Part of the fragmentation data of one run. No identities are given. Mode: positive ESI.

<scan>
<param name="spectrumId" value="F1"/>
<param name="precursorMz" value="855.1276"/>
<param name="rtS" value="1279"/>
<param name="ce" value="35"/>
<ms2>
  <p mz="187.0611" rel_int="77"/>
  <p mz="241.8114" rel_int="81"/>
  <p mz="245.2205" rel_int="84"/>
  <p mz="420.8058" rel_int="84"/>
  <p mz="435.7703" rel_int="92"/>
  <p mz="673.3611" rel_int="100"/>
  <p mz="711.3139" rel_int="96"/>
  <p mz="789.4569" rel_int="91"/>
</ms2>
</scan>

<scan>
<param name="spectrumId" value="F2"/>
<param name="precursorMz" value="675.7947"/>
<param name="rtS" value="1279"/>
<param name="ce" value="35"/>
<ms2>
  <p mz="134.9841" rel_int="73"/>
  <p mz="239.9969" rel_int="100"/>
  <p mz="268.2228" rel_int="70"/>
  <p mz="334.4148" rel_int="79"/>
  <p mz="348.2604" rel_int="74"/>
</ms2>
</scan>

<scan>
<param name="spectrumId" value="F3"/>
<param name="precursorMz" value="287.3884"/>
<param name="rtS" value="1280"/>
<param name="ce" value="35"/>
<ms2>
  <p mz="59.4266" rel_int="78"/>
  <p mz="63.6062" rel_int="99"/>
  <p mz="65.2262" rel_int="83"/>
  <p mz="74.4251" rel_int="86"/>
  <p mz="81.3188" rel_int="73"/>
  <p mz="111.0353" rel_int="100"/>
  <p mz="112.4121" rel_int="84"/>
  <p mz="132.2455" rel_int="99"/>
  <p mz="136.7295" rel_int="99"/>
</ms2>
</scan>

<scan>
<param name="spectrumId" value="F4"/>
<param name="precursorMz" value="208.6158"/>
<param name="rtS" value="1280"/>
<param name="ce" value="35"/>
<ms2>
  <p mz="58.0071" rel_int="89"/>
  <p mz="62.5256" rel_int="96"/>
  <p mz="117.1489" rel_int="100"/>
  <p mz="131.8965" rel_int="96"/>
</ms2>
</scan>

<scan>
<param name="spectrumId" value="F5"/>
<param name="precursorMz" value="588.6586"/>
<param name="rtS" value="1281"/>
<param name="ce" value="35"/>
<ms2>
  <p mz="63.9305" rel_int="87"/>
  <p mz="78.9375" rel_int="99"/>
  <p mz="183.2046" rel_int="94"/>
  <p mz="257.0052" rel_int="100"/>
  <p mz="294.9603" rel_int="84"/>
  <p mz="444.2761" rel_int="92"/>
</ms2>
</scan>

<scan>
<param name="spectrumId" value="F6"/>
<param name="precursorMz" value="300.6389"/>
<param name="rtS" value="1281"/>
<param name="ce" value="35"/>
<ms2>
  <p mz="69.0061" rel_int="69"/>
  <p mz="105.0552" rel_int="77"/>
  <p mz="112.8249" rel_int="89"/>
  <p mz="117.7291" rel_int="90"/>
  <p mz="200.8121" rel_int="100"/>
</ms2>
</scan>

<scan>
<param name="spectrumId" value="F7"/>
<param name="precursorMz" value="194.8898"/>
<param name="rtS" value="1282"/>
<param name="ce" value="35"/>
<ms2>
  <p mz="52.1937" rel_int="81"/>
  <p mz="63.9646" rel_int="90"/>
  <p mz="65.5055" rel_int="81"/>
  <p mz="75.0430" rel_int="78"/>
  <p mz="85.0153" rel_int="81"/>
  <p mz="101.4477" rel_int="74"/>
  <p mz="120.2531" rel_int="74"/>
  <p mz="131.5895" rel_int="100"/>
</ms2>
</scan>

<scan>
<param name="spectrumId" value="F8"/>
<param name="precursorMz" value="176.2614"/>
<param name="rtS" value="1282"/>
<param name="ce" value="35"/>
<ms2>
  <p mz="50.8155" rel_int="79"/>
  <p mz="56.0333" rel_int="78"/>
  <p mz="56.9350" rel_int="61"/>
  <p mz="72.4504" rel_int="77"/>
  <p mz="96.8215" rel_int="81"/>
  <p mz="170.1600" rel_int="100"/>
</ms2>
</scan>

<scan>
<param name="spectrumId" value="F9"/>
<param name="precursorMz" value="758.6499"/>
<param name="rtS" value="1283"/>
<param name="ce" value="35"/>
<ms2>
  <p mz="121.9407" rel_int="78"/>
  <p mz="122.1142" rel_int="73"/>
  <p mz="171.8826" rel_int="77"/>
  <p mz="203.0104" rel_int="75"/>
  <p mz="247.9012" rel_int="85"/>
  <p mz="289.7637" rel_int="85"/>
  <p mz="353.0377" rel_int="81"/>
  <p mz="420.3483" rel_int="72"/>
  <p mz="426.8407" rel_int="93"/>
  <p mz="587.7020" rel_int="100"/>
</ms2>
</scan>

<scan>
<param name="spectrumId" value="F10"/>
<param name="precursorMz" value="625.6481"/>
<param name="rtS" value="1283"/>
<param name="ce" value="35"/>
<ms2>
  <p mz="80.9726" rel_int="97"/>
  <p mz="393.4097" rel_int="100"/>
  <p mz="396.3353" rel_int="96"/>
  <p mz="401.0218" rel_int="91"/>
</ms2>
</scan>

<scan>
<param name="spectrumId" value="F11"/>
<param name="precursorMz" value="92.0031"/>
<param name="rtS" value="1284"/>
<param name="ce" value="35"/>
<ms2>
  <p mz="50.4690" rel_int="79"/>
  <p mz="59.3637" rel_int="79"/>
  <p mz="67.5043" rel_int="100"/>
</ms2>
</scan>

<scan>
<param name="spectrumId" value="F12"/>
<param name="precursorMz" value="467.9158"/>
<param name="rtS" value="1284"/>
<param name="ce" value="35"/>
<ms2>
  <p mz="60.6808" rel_int="75"/>
  <p mz="68.3571" rel_int="64"/>
  <p mz="79.7949" rel_int="68"/>
  <p mz="84.5877" rel_int="64"/>
  <p mz="88.0264" rel_int="87"/>
  <p mz="92.9265" rel_int="75"/>
  <p mz="249.4904" rel_int="90"/>
  <p mz="371.2126" rel_int="100"/>
</ms2>
</scan>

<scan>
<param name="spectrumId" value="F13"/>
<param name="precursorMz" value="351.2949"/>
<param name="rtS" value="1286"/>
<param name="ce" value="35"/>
<ms2>
  <p mz="54.1478" rel_int="75"/>
  <p mz="58.5779" rel_int="83"/>
  <p mz="59.7587" rel_int="79"/>
  <p mz="63.7654" rel_int="78"/>
  <p mz="64.0646" rel_int="85"/>
  <p mz="75.5635" rel_int="91"/>
  <p mz="116.2817" rel_int="85"/>
  <p mz="152.7665" rel_int="82"/>
  <p mz="223.4638" rel_int="86"/>
  <p mz="243.1913" rel_int="100"/>
</ms2>
</scan>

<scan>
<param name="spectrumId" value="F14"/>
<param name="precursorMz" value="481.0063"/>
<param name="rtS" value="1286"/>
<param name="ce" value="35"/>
<ms2>
  <p mz="50.0263" rel_int="77"/>
  <p mz="54.6014" rel_int="69"/>
  <p mz="64.0042" rel_int="78"/>
  <p mz="127.1373" rel_int="100"/>
  <p mz="179.6011" rel_int="89"/>
  <p mz="301.4257" rel_int="81"/>
</ms2>
</scan>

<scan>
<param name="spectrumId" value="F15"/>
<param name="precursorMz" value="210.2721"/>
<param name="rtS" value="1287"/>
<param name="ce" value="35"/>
<ms2>
  <p mz="59.0500" rel_int="100"/>
  <p mz="97.0668" rel_int="20"/>
  <p mz="124.9424" rel_int="22"/>
  <p mz="140.0238" rel_int="19"/>
</ms2>
</scan>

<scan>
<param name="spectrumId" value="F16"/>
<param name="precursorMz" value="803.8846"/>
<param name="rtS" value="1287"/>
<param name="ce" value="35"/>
<ms2>
  <p mz="104.9625" rel_int="79"/>
  <p mz="135.9334" rel_int="94"/>
  <p mz="332.7294" rel_int="88"/>
  <p mz="403.9485" rel_int="89"/>
  <p mz="460.1797" rel_int="100"/>
  <p mz="549.8970" rel_int="92"/>
  <p mz="685.8207" rel_int="100"/>
</ms2>
</scan>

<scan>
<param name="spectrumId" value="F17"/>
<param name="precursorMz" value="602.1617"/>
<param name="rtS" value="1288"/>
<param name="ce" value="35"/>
<ms2>
  <p mz="168.1328" rel_int="85"/>
  <p mz="191.0450" rel_int="84"/>
  <p mz="257.0207" rel_int="87"/>
  <p mz="353.4190" rel_int="100"/>
  <p mz="445.1836" rel_int="96"/>
</ms2>
</scan>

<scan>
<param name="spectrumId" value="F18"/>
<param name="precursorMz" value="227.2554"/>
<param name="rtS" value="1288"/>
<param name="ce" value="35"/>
<ms2>
  <p mz="75.6627" rel_int="55"/>
  <p mz="87.2828" rel_int="54"/>
  <p mz="89.3041" rel_int="73"/>
  <p mz="89.3867" rel_int="57"/>
  <p mz="95.0857" rel_int="100"/>
  <p mz="101.7786" rel_int="56"/>
  <p mz="101.7859" rel_int="60"/>
  <p mz="106.6208" rel_int="60"/>
  <p mz="119.8353" rel_int="55"/>
  <p mz="216.9627" rel_int="77"/>
</ms2>
</scan>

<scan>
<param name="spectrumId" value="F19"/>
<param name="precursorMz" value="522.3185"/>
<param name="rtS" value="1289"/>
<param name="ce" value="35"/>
<ms2>
  <p mz="55.9247" rel_int="69"/>
  <p mz="81.9320" rel_int="83"/>
  <p mz="84.0334" rel_int="62"/>
  <p mz="270.3221" rel_int="72"/>
  <p mz="403.0183" rel_int="100"/>
</ms2>
</scan>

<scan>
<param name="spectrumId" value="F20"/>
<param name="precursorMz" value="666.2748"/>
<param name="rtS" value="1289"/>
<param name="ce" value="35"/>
<ms2>
  <p mz="51.2809" rel_int="84"/>
  <p mz="59.6475" rel_int="78"/>
  <p mz="76.2985" rel_int="82"/>
  <p mz="113.7964" rel_int="86"/>
  <p mz="119.3166" rel_int="97"/>
  <p mz="123.6507" rel_int="86"/>
  <p mz="126.4918" rel_int="96"/>
  <p mz="154.3898" rel_int="85"/>
  <p mz="271.1299" rel_int="97"/>
  <p mz="277.8807" rel_int="100"/>
</ms2>
</scan>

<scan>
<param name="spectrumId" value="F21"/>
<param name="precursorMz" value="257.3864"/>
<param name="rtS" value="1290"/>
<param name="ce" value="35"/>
<ms2>
  <p mz="55.5627" rel_int="82"/>
  <p mz="58.9308" rel_int="75"/>
  <p mz="103.5195" rel_int="92"/>
  <p mz="130.3333" rel_int="100"/>
  <p mz="180.5570" rel_int="94"/>
  <p mz="255.8832" rel_int="86"/>
</ms2>
</scan>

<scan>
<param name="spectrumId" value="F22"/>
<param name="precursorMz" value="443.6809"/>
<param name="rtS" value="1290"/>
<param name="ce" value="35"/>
<ms2>
  <p mz="50.4159" rel_int="72"/>
  <p mz="83.9650" rel_int="84"/>
  <p mz="91.2021" rel_int="83"/>
  <p mz="95.6385" rel_int="80"/>
  <p mz="123.7536" rel_int="81"/>
  <p mz="131.1030" rel_int="98"/>
  <p mz="247.3979" rel_int="100"/>
  <p mz="337.8054" rel_int="98"/>
</ms2>
</scan>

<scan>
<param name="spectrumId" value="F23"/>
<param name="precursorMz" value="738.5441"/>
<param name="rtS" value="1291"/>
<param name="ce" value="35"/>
<ms2>
  <p mz="88.0039" rel_int="84"/>
  <p mz="181.0076" rel_int="86"/>
  <p mz="243.0384" rel_int="95"/>
  <p mz="247.7988" rel_int="93"/>
  <p mz="400.8382" rel_int="90"/>
  <p mz="440.2364" rel_int="91"/>
  <p mz="736.8205" rel_int="100"/>
</ms2>
</scan>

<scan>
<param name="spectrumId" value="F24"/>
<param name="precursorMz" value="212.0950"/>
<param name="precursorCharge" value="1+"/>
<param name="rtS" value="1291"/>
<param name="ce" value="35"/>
<ms2>
  <p mz="53.8934" rel_int="80"/>
  <p mz="96.1707" rel_int="90"/>
  <p mz="144.3985" rel_int="79"/>
  <p mz="205.7442" rel_int="100"/>
</ms2>
</scan>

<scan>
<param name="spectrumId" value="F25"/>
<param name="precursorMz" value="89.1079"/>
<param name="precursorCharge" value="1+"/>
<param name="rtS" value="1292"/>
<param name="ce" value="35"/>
<ms2>
  <p mz="51.6331" rel_int="3"/>
  <p mz="72.0816" rel_int="100"/>
  <p mz="80.1150" rel_int="3"/>
</ms2>
</scan>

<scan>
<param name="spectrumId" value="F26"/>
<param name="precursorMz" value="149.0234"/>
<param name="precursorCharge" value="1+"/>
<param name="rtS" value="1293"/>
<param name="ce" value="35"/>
<ms2>
  <p mz="60.9997" rel_int="70"/>
  <p mz="62.1703" rel_int="63"/>
  <p mz="67.5729" rel_int="66"/>
  <p mz="86.8584" rel_int="100"/>
  <p mz="139.1044" rel_int="86"/>
</ms2>
</scan>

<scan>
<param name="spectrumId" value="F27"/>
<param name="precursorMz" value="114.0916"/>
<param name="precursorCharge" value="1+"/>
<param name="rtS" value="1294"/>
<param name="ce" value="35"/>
<ms2>
  <p mz="51.6326" rel_int="80"/>
  <p mz="53.7801" rel_int="80"/>
  <p mz="54.3794" rel_int="75"/>
  <p mz="77.5978" rel_int="100"/>
</ms2>
</scan>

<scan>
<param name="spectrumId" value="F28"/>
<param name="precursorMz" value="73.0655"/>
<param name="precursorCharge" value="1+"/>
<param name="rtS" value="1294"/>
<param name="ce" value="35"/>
<ms2>
  <p mz="53.0031" rel_int="22"/>
  <p mz="55.0188" rel_int="8"/>
  <p mz="55.0552" rel_int="11"/>
  <p mz="56.0504" rel_int="1"/>
  <p mz="58.0421" rel_int="1"/>
  <p mz="58.9986" rel_int="2"/>
  <p mz="59.5220" rel_int="28"/>
  <p mz="68.5272" rel_int="14"/>
  <p mz="71.0298" rel_int="21"/>
  <p mz="73.0655" rel_int="100"/>
</ms2>
</scan>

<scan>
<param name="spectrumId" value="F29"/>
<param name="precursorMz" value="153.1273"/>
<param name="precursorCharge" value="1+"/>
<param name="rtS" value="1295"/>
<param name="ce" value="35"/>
<ms2>
  <p mz="56.9121" rel_int="88"/>
  <p mz="63.4253" rel_int="84"/>
  <p mz="90.7368" rel_int="100"/>
</ms2>
</scan>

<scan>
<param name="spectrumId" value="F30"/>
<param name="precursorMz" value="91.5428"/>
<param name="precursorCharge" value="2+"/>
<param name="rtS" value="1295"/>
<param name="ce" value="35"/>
<ms2>
  <p mz="56.1023" rel_int="95"/>
  <p mz="62.9509" rel_int="99"/>
  <p mz="73.6814" rel_int="98"/>
  <p mz="83.0421" rel_int="92"/>
  <p mz="84.1024" rel_int="100"/>
</ms2>
</scan>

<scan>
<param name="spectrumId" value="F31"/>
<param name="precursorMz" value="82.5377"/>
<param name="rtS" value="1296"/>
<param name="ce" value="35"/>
<ms2>
  <p mz="52.3175" rel_int="87"/>
  <p mz="61.1381" rel_int="97"/>
  <p mz="64.1198" rel_int="100"/>
</ms2>
</scan>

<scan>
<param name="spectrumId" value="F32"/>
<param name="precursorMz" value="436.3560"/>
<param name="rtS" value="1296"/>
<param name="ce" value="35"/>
<ms2>
  <p mz="52.6755" rel_int="71"/>
  <p mz="74.2245" rel_int="93"/>
  <p mz="75.6474" rel_int="100"/>
  <p mz="81.5410" rel_int="87"/>
  <p mz="122.8848" rel_int="94"/>
  <p mz="135.4435" rel_int="82"/>
  <p mz="179.4915" rel_int="98"/>
  <p mz="284.6720" rel_int="97"/>
</ms2>
</scan>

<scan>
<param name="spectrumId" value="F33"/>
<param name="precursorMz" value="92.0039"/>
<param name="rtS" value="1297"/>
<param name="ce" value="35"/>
<ms2>
  <p mz="51.1766" rel_int="75"/>
  <p mz="66.1132" rel_int="78"/>
  <p mz="71.7006" rel_int="88"/>
  <p mz="77.1995" rel_int="86"/>
  <p mz="80.9045" rel_int="100"/>
  <p mz="81.4195" rel_int="88"/>
</ms2>
</scan>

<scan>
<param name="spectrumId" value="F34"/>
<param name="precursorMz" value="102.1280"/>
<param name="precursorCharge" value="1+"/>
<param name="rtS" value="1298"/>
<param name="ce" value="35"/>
<ms2>
  <p mz="85.8723" rel_int="87"/>
  <p mz="88.5458" rel_int="95"/>
  <p mz="100.1141" rel_int="100"/>
</ms2>
</scan>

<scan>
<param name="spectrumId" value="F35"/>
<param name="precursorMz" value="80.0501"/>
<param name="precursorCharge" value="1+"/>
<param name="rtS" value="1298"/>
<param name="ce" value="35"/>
<ms2>
  <p mz="50.6954" rel_int="97"/>
  <p mz="53.8480" rel_int="100"/>
</ms2>
</scan>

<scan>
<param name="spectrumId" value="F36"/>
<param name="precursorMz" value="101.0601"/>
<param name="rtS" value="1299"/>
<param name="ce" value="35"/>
<ms2>
  <p mz="50.3331" rel_int="85"/>
  <p mz="71.1988" rel_int="88"/>
  <p mz="72.3532" rel_int="100"/>
  <p mz="83.3458" rel_int="96"/>
  <p mz="86.2074" rel_int="97"/>
  <p mz="87.9577" rel_int="100"/>
</ms2>
</scan>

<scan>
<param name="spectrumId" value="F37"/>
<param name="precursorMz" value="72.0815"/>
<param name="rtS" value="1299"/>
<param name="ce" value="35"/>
<ms2>
  <p mz="55.0188" rel_int="2"/>
  <p mz="55.0551" rel_int="1"/>
  <p mz="72.0815" rel_int="100"/>
</ms2>
</scan>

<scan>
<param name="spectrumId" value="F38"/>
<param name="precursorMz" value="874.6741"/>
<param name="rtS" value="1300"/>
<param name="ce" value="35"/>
<ms2>
  <p mz="62.4407" rel_int="85"/>
  <p mz="86.4637" rel_int="86"/>
  <p mz="91.5557" rel_int="79"/>
  <p mz="119.0980" rel_int="98"/>
  <p mz="224.3415" rel_int="100"/>
</ms2>
</scan>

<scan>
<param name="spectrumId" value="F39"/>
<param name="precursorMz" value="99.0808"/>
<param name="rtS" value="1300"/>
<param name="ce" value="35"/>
<ms2>
  <p mz="54.3132" rel_int="100"/>
  <p mz="56.7832" rel_int="86"/>
  <p mz="77.1173" rel_int="96"/>
  <p mz="92.3420" rel_int="99"/>
</ms2>
</scan>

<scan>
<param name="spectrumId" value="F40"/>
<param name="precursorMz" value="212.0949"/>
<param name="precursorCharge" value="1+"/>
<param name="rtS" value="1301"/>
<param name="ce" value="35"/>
<ms2>
  <p mz="53.2567" rel_int="71"/>
  <p mz="53.5391" rel_int="72"/>
  <p mz="54.6562" rel_int="100"/>
  <p mz="55.5921" rel_int="74"/>
  <p mz="64.9971" rel_int="93"/>
  <p mz="76.6945" rel_int="86"/>
  <p mz="122.5782" rel_int="96"/>
  <p mz="207.4804" rel_int="97"/>
</ms2>
</scan>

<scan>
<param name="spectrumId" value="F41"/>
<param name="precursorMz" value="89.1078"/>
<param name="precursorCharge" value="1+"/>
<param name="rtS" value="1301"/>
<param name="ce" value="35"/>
<ms2>
  <p mz="51.3708" rel_int="77"/>
  <p mz="51.8566" rel_int="76"/>
  <p mz="55.8544" rel_int="81"/>
  <p mz="56.4986" rel_int="76"/>
  <p mz="57.1029" rel_int="87"/>
  <p mz="63.2733" rel_int="78"/>
  <p mz="68.3919" rel_int="89"/>
  <p mz="70.3747" rel_int="100"/>
</ms2>
</scan>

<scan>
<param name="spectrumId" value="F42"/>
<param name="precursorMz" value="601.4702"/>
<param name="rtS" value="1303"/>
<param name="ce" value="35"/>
<ms2>
  <p mz="120.9516" rel_int="82"/>
  <p mz="325.6852" rel_int="100"/>
  <p mz="440.8224" rel_int="92"/>
  <p mz="511.1042" rel_int="92"/>
</ms2>
</scan>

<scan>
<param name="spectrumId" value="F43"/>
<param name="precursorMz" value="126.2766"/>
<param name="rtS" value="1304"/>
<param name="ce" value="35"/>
<ms2>
  <p mz="56.6638" rel_int="84"/>
  <p mz="71.6286" rel_int="93"/>
  <p mz="78.3368" rel_int="84"/>
  <p mz="93.6345" rel_int="100"/>
  <p mz="102.3422" rel_int="95"/>
</ms2>
</scan>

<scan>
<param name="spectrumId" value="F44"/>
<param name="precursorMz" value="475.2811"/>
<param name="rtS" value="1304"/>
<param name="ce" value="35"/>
<ms2>
  <p mz="115.9769" rel_int="100"/>
  <p mz="182.8361" rel_int="82"/>
  <p mz="201.8988" rel_int="93"/>
  <p mz="202.2291" rel_int="99"/>
  <p mz="414.4200" rel_int="100"/>
</ms2>
</scan>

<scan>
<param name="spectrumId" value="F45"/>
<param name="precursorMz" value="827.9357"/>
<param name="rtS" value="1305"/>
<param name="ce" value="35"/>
<ms2>
  <p mz="80.0559" rel_int="78"/>
  <p mz="83.9014" rel_int="83"/>
  <p mz="127.1214" rel_int="97"/>
  <p mz="146.0664" rel_int="87"/>
  <p mz="251.7261" rel_int="92"/>
  <p mz="277.7804" rel_int="90"/>
  <p mz="683.4406" rel_int="100"/>
</ms2>
</scan>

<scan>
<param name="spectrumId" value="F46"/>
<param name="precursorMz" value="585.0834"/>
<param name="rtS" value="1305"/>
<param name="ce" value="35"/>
<ms2>
  <p mz="53.0165" rel_int="72"/>
  <p mz="58.9261" rel_int="69"/>
  <p mz="84.9439" rel_int="68"/>
  <p mz="102.0176" rel_int="79"/>
  <p mz="366.0706" rel_int="91"/>
  <p mz="399.4209" rel_int="93"/>
  <p mz="485.5387" rel_int="100"/>
  <p mz="575.5772" rel_int="94"/>
</ms2>
</scan>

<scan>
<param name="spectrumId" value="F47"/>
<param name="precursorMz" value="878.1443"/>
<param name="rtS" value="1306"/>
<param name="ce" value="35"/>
<ms2>
  <p mz="66.9778" rel_int="77"/>
  <p mz="95.1314" rel_int="79"/>
  <p mz="135.1197" rel_int="100"/>
  <p mz="177.0631" rel_int="76"/>
</ms2>
</scan>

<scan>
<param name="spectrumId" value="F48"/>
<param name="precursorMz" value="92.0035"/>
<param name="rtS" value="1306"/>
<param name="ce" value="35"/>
<ms2>
  <p mz="63.5672" rel_int="100"/>
  <p mz="66.6213" rel_int="100"/>
</ms2>
</scan>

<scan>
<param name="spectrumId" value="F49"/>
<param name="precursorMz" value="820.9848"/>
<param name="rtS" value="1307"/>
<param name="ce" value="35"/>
<ms2>
  <p mz="67.9797" rel_int="65"/>
  <p mz="88.0033" rel_int="69"/>
  <p mz="389.9309" rel_int="75"/>
  <p mz="572.4927" rel_int="94"/>
  <p mz="672.1129" rel_int="100"/>
</ms2>
</scan>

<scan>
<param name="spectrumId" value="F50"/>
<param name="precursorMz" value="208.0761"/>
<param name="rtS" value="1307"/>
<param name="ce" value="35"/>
<ms2>
  <p mz="50.6747" rel_int="70"/>
  <p mz="55.3911" rel_int="73"/>
  <p mz="58.4222" rel_int="69"/>
  <p mz="62.0538" rel_int="72"/>
  <p mz="72.0390" rel_int="77"/>
  <p mz="73.7300" rel_int="86"/>
  <p mz="79.6958" rel_int="76"/>
  <p mz="92.4406" rel_int="77"/>
  <p mz="157.2188" rel_int="100"/>
</ms2>
</scan>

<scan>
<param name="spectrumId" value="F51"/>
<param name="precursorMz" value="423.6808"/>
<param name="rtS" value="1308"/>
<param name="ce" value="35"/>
<ms2>
  <p mz="80.0114" rel_int="100"/>
  <p mz="96.0952" rel_int="77"/>
  <p mz="143.0481" rel_int="78"/>
  <p mz="190.8075" rel_int="83"/>
  <p mz="396.2428" rel_int="92"/>
</ms2>
</scan>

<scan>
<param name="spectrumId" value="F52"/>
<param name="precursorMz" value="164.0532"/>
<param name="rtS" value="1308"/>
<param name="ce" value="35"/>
<ms2>
  <p mz="65.1565" rel_int="94"/>
  <p mz="73.2103" rel_int="100"/>
  <p mz="75.6374" rel_int="100"/>
</ms2>
</scan>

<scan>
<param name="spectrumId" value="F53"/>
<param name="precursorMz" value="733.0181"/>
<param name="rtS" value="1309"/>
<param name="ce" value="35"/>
<ms2>
  <p mz="63.9109" rel_int="71"/>
  <p mz="81.0945" rel_int="65"/>
  <p mz="86.9795" rel_int="67"/>
  <p mz="413.8872" rel_int="100"/>
  <p mz="547.7744" rel_int="80"/>
  <p mz="569.1898" rel_int="83"/>
</ms2>
</scan>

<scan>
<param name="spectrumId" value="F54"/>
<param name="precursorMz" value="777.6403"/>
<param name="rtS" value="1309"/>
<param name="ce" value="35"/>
<ms2>
  <p mz="126.8486" rel_int="95"/>
  <p mz="328.1860" rel_int="87"/>
  <p mz="355.8605" rel_int="95"/>
  <p mz="628.2336" rel_int="87"/>
  <p mz="705.5872" rel_int="94"/>
  <p mz="725.8655" rel_int="100"/>
</ms2>
</scan>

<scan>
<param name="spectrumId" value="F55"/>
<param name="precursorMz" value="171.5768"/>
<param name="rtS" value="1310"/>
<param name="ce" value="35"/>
<ms2>
  <p mz="57.4164" rel_int="83"/>
  <p mz="61.6766" rel_int="79"/>
  <p mz="67.9709" rel_int="87"/>
  <p mz="80.5790" rel_int="100"/>
  <p mz="106.0727" rel_int="89"/>
  <p mz="122.3029" rel_int="90"/>
  <p mz="153.4576" rel_int="94"/>
  <p mz="154.1080" rel_int="93"/>
</ms2>
</scan>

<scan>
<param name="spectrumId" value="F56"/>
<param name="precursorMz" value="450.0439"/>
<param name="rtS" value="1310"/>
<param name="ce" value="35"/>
<ms2>
  <p mz="71.8060" rel_int="88"/>
  <p mz="75.3678" rel_int="83"/>
  <p mz="114.7823" rel_int="88"/>
  <p mz="115.3201" rel_int="100"/>
  <p mz="134.6600" rel_int="98"/>
</ms2>
</scan>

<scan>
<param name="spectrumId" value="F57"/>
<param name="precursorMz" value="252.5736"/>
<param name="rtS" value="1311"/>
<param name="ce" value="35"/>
<ms2>
  <p mz="69.1781" rel_int="100"/>
  <p mz="104.0060" rel_int="82"/>
</ms2>
</scan>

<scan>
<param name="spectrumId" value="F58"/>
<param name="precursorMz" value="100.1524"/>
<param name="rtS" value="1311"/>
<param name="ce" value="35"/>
<ms2>
  <p mz="51.1014" rel_int="95"/>
  <p mz="75.0381" rel_int="100"/>
</ms2>
</scan>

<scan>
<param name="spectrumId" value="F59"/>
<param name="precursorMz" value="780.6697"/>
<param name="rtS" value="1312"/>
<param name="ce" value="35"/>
<ms2>
  <p mz="92.9118" rel_int="71"/>
  <p mz="93.0788" rel_int="84"/>
  <p mz="117.9350" rel_int="92"/>
  <p mz="152.8951" rel_int="100"/>
  <p mz="308.8627" rel_int="83"/>
  <p mz="406.7971" rel_int="94"/>
</ms2>
</scan>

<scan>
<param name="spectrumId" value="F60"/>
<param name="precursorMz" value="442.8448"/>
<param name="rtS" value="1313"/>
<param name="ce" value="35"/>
<ms2>
  <p mz="71.0569" rel_int="94"/>
  <p mz="96.1096" rel_int="83"/>
  <p mz="251.1614" rel_int="96"/>
  <p mz="252.0551" rel_int="96"/>
  <p mz="344.9617" rel_int="100"/>
</ms2>
</scan>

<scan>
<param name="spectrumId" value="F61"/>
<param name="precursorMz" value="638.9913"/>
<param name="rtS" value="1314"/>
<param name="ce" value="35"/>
<ms2>
  <p mz="60.1847" rel_int="69"/>
  <p mz="87.1367" rel_int="69"/>
  <p mz="107.7534" rel_int="74"/>
  <p mz="169.7608" rel_int="75"/>
  <p mz="174.4063" rel_int="75"/>
  <p mz="224.8199" rel_int="93"/>
  <p mz="340.5974" rel_int="87"/>
  <p mz="358.1740" rel_int="100"/>
  <p mz="526.9106" rel_int="84"/>
</ms2>
</scan>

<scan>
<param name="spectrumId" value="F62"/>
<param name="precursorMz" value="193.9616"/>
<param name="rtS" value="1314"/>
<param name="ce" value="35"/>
<ms2>
  <p mz="50.4240" rel_int="92"/>
  <p mz="61.5790" rel_int="86"/>
  <p mz="75.6858" rel_int="90"/>
  <p mz="102.2146" rel_int="100"/>
</ms2>
</scan>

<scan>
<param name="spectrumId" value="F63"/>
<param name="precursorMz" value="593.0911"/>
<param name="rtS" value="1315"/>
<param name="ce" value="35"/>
<ms2>
  <p mz="100.0290" rel_int="90"/>
  <p mz="166.8112" rel_int="100"/>
  <p mz="336.1738" rel_int="98"/>
  <p mz="397.9691" rel_int="98"/>
</ms2>
</scan>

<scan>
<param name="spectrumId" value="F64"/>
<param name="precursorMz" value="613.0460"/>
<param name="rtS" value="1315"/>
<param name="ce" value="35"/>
<ms2>
  <p mz="95.9876" rel_int="94"/>
  <p mz="187.9941" rel_int="86"/>
  <p mz="267.7116" rel_int="89"/>
  <p mz="536.2789" rel_int="100"/>
  <p mz="605.6249" rel_int="89"/>
</ms2>
</scan>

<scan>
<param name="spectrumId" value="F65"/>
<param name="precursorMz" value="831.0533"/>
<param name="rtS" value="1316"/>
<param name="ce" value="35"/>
<ms2>
  <p mz="120.1178" rel_int="95"/>
  <p mz="133.1640" rel_int="85"/>
  <p mz="697.7556" rel_int="100"/>
  <p mz="713.0984" rel_int="100"/>
  <p mz="794.6574" rel_int="96"/>
</ms2>
</scan>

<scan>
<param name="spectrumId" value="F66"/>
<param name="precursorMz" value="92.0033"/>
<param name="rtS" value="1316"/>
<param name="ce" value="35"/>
<ms2>
  <p mz="68.8792" rel_int="98"/>
  <p mz="78.7863" rel_int="93"/>
  <p mz="85.3359" rel_int="100"/>
</ms2>
</scan>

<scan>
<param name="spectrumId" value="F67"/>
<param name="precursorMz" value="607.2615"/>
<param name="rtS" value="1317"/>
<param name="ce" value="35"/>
<ms2>
  <p mz="66.9463" rel_int="100"/>
  <p mz="92.9586" rel_int="72"/>
  <p mz="158.9319" rel_int="84"/>
  <p mz="548.6036" rel_int="91"/>
</ms2>
</scan>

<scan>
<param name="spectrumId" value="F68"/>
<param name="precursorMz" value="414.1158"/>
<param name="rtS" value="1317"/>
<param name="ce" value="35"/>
<ms2>
  <p mz="62.0385" rel_int="43"/>
  <p mz="81.9940" rel_int="47"/>
  <p mz="144.9271" rel_int="68"/>
  <p mz="160.9012" rel_int="100"/>
  <p mz="292.8864" rel_int="50"/>
</ms2>
</scan>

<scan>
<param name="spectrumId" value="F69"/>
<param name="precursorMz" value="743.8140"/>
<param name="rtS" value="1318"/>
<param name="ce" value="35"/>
<ms2>
  <p mz="154.1338" rel_int="71"/>
  <p mz="203.0466" rel_int="73"/>
  <p mz="246.8712" rel_int="100"/>
  <p mz="292.3637" rel_int="76"/>
  <p mz="412.7748" rel_int="81"/>
  <p mz="582.2900" rel_int="92"/>
</ms2>
</scan>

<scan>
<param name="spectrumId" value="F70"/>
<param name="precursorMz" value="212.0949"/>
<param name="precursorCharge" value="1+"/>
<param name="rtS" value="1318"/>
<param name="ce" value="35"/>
<ms2>
  <p mz="51.1942" rel_int="74"/>
  <p mz="58.8592" rel_int="82"/>
  <p mz="70.5646" rel_int="80"/>
  <p mz="93.1673" rel_int="96"/>
  <p mz="125.4024" rel_int="100"/>
  <p mz="181.0396" rel_int="99"/>
  <p mz="187.1922" rel_int="98"/>
</ms2>
</scan>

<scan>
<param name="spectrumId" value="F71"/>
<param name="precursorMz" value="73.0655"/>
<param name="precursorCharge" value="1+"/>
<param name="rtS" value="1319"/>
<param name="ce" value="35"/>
<ms2>
  <p mz="55.4053" rel_int="95"/>
  <p mz="57.5963" rel_int="100"/>
</ms2>
</scan>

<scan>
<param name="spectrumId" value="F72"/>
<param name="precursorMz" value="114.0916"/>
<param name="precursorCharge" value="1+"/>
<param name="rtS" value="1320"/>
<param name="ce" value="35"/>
<ms2>
  <p mz="54.1157" rel_int="85"/>
  <p mz="57.0869" rel_int="84"/>
  <p mz="59.2335" rel_int="94"/>
  <p mz="60.4360" rel_int="85"/>
  <p mz="87.4437" rel_int="90"/>
  <p mz="105.5531" rel_int="100"/>
</ms2>
</scan>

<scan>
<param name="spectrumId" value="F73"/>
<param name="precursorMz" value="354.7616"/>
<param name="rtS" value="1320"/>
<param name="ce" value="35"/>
<ms2>
  <p mz="55.7627" rel_int="77"/>
  <p mz="60.3355" rel_int="92"/>
  <p mz="61.4412" rel_int="78"/>
  <p mz="71.8436" rel_int="83"/>
  <p mz="78.4426" rel_int="78"/>
  <p mz="81.2074" rel_int="89"/>
  <p mz="134.1504" rel_int="100"/>
  <p mz="161.7916" rel_int="90"/>
  <p mz="197.7856" rel_int="92"/>
</ms2>
</scan>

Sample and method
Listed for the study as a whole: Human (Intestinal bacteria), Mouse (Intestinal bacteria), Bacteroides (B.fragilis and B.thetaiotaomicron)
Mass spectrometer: Thermo Q-Exactive HF
Preparation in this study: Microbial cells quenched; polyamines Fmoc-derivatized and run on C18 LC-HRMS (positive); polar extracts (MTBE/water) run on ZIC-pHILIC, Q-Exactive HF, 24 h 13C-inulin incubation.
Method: HILIC-HRMS
Treatment: 13C-labelled inulin tracer
Material: microbial cells
Time: 24 h
Sample: sample source: Human feces
Project: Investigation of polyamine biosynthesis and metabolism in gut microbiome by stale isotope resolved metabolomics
